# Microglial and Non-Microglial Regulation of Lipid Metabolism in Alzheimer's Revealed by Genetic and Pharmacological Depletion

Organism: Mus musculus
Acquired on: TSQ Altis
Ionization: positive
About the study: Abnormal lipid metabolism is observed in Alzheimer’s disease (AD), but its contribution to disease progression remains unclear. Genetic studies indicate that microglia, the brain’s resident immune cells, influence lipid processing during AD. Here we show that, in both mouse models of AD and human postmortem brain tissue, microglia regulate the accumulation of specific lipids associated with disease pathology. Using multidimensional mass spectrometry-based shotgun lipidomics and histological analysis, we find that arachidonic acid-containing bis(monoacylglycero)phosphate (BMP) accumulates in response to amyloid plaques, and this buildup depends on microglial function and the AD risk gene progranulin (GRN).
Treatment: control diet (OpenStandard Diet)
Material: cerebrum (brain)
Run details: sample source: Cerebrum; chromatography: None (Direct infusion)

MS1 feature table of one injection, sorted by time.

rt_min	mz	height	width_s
0.78	561.4	4.9e4	7
0.78	590.4	4.8e4	5
0.78	518.4	4.7e4	6
0.78	563.7	4.4e4	9
0.78	516.2	4.3e4	5
0.78	647.9	3.9e4	5
0.78	560.4	3.8e4	9
0.78	501.3	3.6e4	4
0.78	502.4	3.6e4	5
0.78	531.4	3.5e4	5
0.78	622.0	3.4e4	14
0.78	530.5	3.4e4	6
0.78	588.2	3.2e4	6
0.78	558.7	2.8e4	3
0.78	572.6	2.7e4	6
0.78	706.7	2.2e4	4
0.78	513.9	1.9e4	7
0.78	543.7	1.4e4	6
0.80	527.5	9.5e3	5
0.82	541.7	1.4e4	4
0.82	675.9	1.2e4	3
0.82	721.0	1.0e4	3
5.04	896.2	5.1e4	255
